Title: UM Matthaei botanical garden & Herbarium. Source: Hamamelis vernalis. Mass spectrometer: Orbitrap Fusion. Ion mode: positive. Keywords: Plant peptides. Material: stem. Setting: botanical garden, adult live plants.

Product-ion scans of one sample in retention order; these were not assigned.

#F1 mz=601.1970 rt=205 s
    (598.8465, 5)
    (487.3633, 5)
    (449.0861, 16)
    (392.1112, 5)
    (376.4055, 5)
    (369.0302, 10)
    (323.0957, 8)
    (323.0604, 100)
    (321.0096, 6)
    (311.0546, 25)
    (305.3224, 4)
    (246.0696, 5)
    (158.9967, 8)
    (139.0391, 6)
    (58.9802, 4)

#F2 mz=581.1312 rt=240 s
    (431.0761, 11)
    (401.0685, 100)
    (383.0535, 5)
    (373.0684, 6)
    (372.0661, 5)
    (371.0575, 55)
    (299.0237, 6)
    (295.0260, 20)
    (283.0263, 79)
    (281.0104, 11)
    (241.0162, 30)
    (174.9689, 12)
    (139.0389, 5)

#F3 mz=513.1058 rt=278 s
    (430.9302, 8)
    (367.0451, 63)
    (366.0411, 14)
    (333.7722, 13)
    (333.7390, 11)
    (326.0085, 100)
    (301.0127, 8)
    (234.9902, 19)
    (202.1922, 6)
    (172.8784, 6)
    (82.9223, 8)
    (70.0370, 5)
    (68.9223, 5)

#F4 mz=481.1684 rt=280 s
    (481.1653, 100)
    (333.7467, 24)
    (325.8593, 8)
    (319.0435, 32)
    (305.0559, 17)
    (304.0529, 14)
    (303.0492, 16)
    (292.0519, 6)
    (224.2316, 7)
    (208.0405, 7)
    (111.8524, 6)

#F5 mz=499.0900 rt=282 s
    (499.0965, 18)
    (367.0460, 73)
    (366.0388, 19)
    (349.0247, 7)
    (326.0086, 100)
    (319.0113, 32)
    (307.0269, 8)
    (301.0116, 7)
    (246.9910, 4)
    (234.9902, 64)
    (216.9793, 22)
    (198.9693, 13)
    (186.9689, 5)

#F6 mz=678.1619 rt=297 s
    (367.0481, 8)
    (366.0398, 100)
    (326.0086, 12)
    (306.0187, 5)
    (300.0077, 15)
    (288.0080, 12)
    (264.0082, 13)

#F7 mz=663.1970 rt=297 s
    (663.1971, 13)
    (513.1276, 7)
    (392.1033, 6)
    (369.0858, 100)
    (363.0599, 11)
    (351.0754, 42)
    (333.7841, 4)
    (333.7505, 5)
    (328.0464, 15)
    (310.0360, 41)
    (303.0539, 7)
    (237.0281, 42)
    (219.0175, 42)
    (201.0073, 6)

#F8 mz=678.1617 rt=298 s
    (615.0294, 6)
    (446.2285, 5)
    (367.0471, 12)
    (366.0401, 100)
    (344.1595, 5)
    (326.0097, 12)
    (300.0087, 13)
    (288.0067, 12)
    (264.0075, 14)
    (160.1906, 6)
    (102.9759, 4)
    (86.9783, 5)
    (60.9286, 5)

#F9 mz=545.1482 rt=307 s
    (502.4983, 5)
    (381.0633, 100)
    (366.0386, 42)
    (340.0228, 8)
    (321.0418, 8)
    (315.0307, 13)
    (300.0081, 5)
    (291.0319, 14)
    (284.1714, 4)
    (279.0326, 19)
    (237.0201, 5)
    (234.9894, 38)
    (216.9796, 10)
    (186.9699, 6)
    (89.8740, 4)
    (85.0290, 5)
    (69.9690, 4)

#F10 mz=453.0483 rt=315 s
    (367.0457, 73)
    (326.0090, 100)
    (291.1556, 35)
    (234.9906, 55)
    (216.9788, 29)
    (120.1289, 22)
    (81.0705, 25)
    (56.0758, 17)

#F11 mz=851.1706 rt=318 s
    (453.0479, 17)
    (435.0382, 6)
    (409.0590, 7)
    (385.0581, 12)
    (367.0477, 100)
    (349.0377, 5)
    (331.0261, 5)
    (326.0086, 44)
    (320.9913, 8)
    (319.0277, 4)
    (302.9798, 23)
    (301.0166, 5)
    (284.9691, 5)
    (277.0009, 6)
    (258.9901, 4)
    (234.9901, 35)
    (216.9795, 14)
    (198.9689, 11)

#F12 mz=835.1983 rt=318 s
    (437.0770, 25)
    (411.0966, 100)
    (393.0861, 35)
    (369.0862, 82)
    (351.0754, 22)
    (310.0366, 8)
    (267.0545, 8)
    (265.0384, 7)
    (261.0280, 17)
    (247.0282, 6)
    (243.0181, 9)
    (237.0279, 7)
    (219.0178, 9)
    (203.0226, 6)
    (201.0072, 6)
    (185.0123, 7)
    (177.0075, 6)
    (158.9966, 7)

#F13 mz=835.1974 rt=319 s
    (437.0759, 32)
    (434.1122, 5)
    (411.0965, 100)
    (393.0860, 37)
    (369.0859, 83)
    (351.0752, 22)
    (310.0347, 7)
    (267.0538, 9)
    (265.0390, 9)
    (261.0278, 18)
    (247.0277, 5)
    (243.0176, 9)
    (237.0279, 7)
    (219.0183, 10)
    (201.0067, 6)
    (185.0125, 8)
    (177.0068, 5)
    (158.9967, 6)

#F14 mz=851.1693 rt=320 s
    (453.0501, 23)
    (409.0577, 6)
    (385.0587, 14)
    (367.0475, 100)
    (366.0397, 12)
    (349.0367, 4)
    (331.0231, 5)
    (326.0090, 37)
    (320.9905, 12)
    (319.0265, 6)
    (302.9798, 25)
    (301.0155, 5)
    (277.0007, 9)
    (239.0015, 7)
    (234.9901, 42)
    (216.9800, 13)

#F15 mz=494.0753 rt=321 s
    (367.0476, 24)
    (326.0083, 19)
    (320.9892, 9)
    (302.9798, 25)
    (253.0005, 8)
    (234.9901, 100)
    (216.9795, 11)

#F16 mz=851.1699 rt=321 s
    (453.0481, 18)
    (409.0584, 13)
    (368.0197, 8)
    (367.0460, 79)
    (366.0395, 37)
    (326.0091, 27)
    (320.9901, 14)
    (307.9984, 7)
    (302.9799, 69)
    (277.0008, 12)
    (234.9902, 100)
    (216.9791, 17)
    (198.9692, 8)
    (145.1062, 6)
    (64.9936, 6)

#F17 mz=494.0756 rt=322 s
    (367.0473, 14)
    (326.0089, 10)
    (320.9909, 9)
    (302.9795, 27)
    (258.0064, 5)
    (253.0005, 6)
    (234.9901, 100)
    (216.9793, 8)

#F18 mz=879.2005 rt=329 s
    (467.0639, 7)
    (449.0535, 5)
    (423.0732, 5)
    (405.0632, 4)
    (381.0634, 100)
    (366.0396, 7)
    (363.0527, 9)
    (345.0421, 8)
    (320.9911, 5)
    (315.0312, 6)
    (302.9800, 20)
    (284.9691, 4)
    (279.0317, 11)
    (277.0005, 11)
    (258.9901, 7)
    (234.9900, 24)
    (216.9795, 11)
    (198.9691, 7)

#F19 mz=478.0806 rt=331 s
    (437.1318, 33)
    (437.0539, 8)
    (436.1312, 5)
    (369.0636, 19)
    (351.0530, 68)
    (302.9800, 9)
    (291.0309, 8)
    (285.0211, 5)
    (273.0202, 13)
    (258.0062, 6)
    (253.0007, 5)
    (234.9901, 100)
    (216.9796, 16)
    (198.9689, 12)
    (158.9738, 8)
    (149.1327, 10)
    (97.0288, 4)

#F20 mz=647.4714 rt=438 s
    (489.4538, 5)
    (421.2066, 7)
    (348.9709, 5)
    (333.9151, 8)
    (333.8753, 16)
    (311.2217, 9)
    (295.1882, 44)
    (288.9881, 5)
    (269.1711, 9)
    (253.1411, 13)
    (223.1302, 63)
    (207.0985, 27)
    (193.1201, 51)
    (177.0887, 100)
    (111.1429, 5)
    (101.0638, 5)
    (82.9400, 5)
    (60.0451, 5)

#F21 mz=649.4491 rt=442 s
    (369.2250, 4)
    (299.1830, 7)
    (269.1726, 8)
    (253.1409, 60)
    (223.1305, 100)
    (207.0992, 50)
    (193.1199, 33)
    (177.0885, 78)
    (131.1067, 6)
    (59.0500, 4)

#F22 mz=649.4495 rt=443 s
    (369.2242, 5)
    (299.1829, 8)
    (283.1519, 6)
    (269.1727, 10)
    (253.1408, 61)
    (223.1304, 100)
    (207.0990, 52)
    (193.1200, 33)
    (177.0885, 91)
    (131.1068, 6)

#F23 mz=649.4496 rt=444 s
    (369.2242, 4)
    (299.1828, 9)
    (283.1519, 4)
    (269.1719, 9)
    (253.1408, 61)
    (223.1304, 100)
    (207.0991, 54)
    (193.1198, 33)
    (177.0885, 90)
    (131.1070, 5)

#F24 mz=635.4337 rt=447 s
    (325.1985, 5)
    (285.1665, 6)
    (269.1348, 4)
    (255.1573, 8)
    (253.1408, 39)
    (239.1250, 20)
    (223.1304, 89)
    (209.1146, 8)
    (207.0990, 42)
    (193.1199, 34)
    (179.1041, 30)
    (177.0884, 100)
    (163.0728, 23)
    (131.1065, 7)

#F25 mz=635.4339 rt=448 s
    (369.2242, 5)
    (325.1983, 5)
    (285.1667, 5)
    (255.1559, 5)
    (253.1408, 36)
    (239.1252, 23)
    (223.1303, 88)
    (209.1144, 9)
    (207.0990, 45)
    (193.1198, 34)
    (179.1040, 32)
    (177.0885, 100)
    (163.0728, 24)
    (131.1066, 5)

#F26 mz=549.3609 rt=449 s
    (369.2244, 6)
    (315.1780, 11)
    (283.1515, 13)
    (269.1358, 15)
    (253.1409, 77)
    (239.1252, 22)
    (223.1303, 47)
    (209.1149, 9)
    (207.0991, 98)
    (193.1197, 9)
    (179.1041, 9)
    (177.0885, 100)
    (163.0728, 34)
    (131.1071, 5)

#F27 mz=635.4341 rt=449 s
    (285.1665, 4)
    (255.1567, 5)
    (253.1407, 37)
    (239.1252, 19)
    (223.1303, 89)
    (209.1150, 9)
    (207.0990, 49)
    (193.1199, 32)
    (179.1040, 31)
    (177.0885, 100)
    (163.0728, 22)
    (131.1066, 7)

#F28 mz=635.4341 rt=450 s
    (369.2235, 5)
    (285.1668, 5)
    (255.1560, 4)
    (253.1408, 33)
    (251.1256, 5)
    (239.1252, 16)
    (223.1304, 85)
    (209.1151, 11)
    (207.0992, 45)
    (193.1199, 33)
    (179.1041, 30)
    (177.0885, 100)
    (163.0729, 22)
    (131.1068, 7)
    (59.0500, 4)

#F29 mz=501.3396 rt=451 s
    (269.1722, 11)
    (223.1304, 75)
    (193.1199, 100)
    (177.0886, 6)

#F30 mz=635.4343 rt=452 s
    (369.2267, 4)
    (325.1986, 5)
    (285.1672, 5)
    (255.1579, 5)
    (253.1409, 38)
    (251.1268, 4)
    (239.1253, 16)
    (223.1304, 90)
    (209.1152, 9)
    (207.0992, 49)
    (193.1199, 37)
    (179.1041, 30)
    (177.0885, 100)
    (163.0730, 22)
    (131.1071, 7)
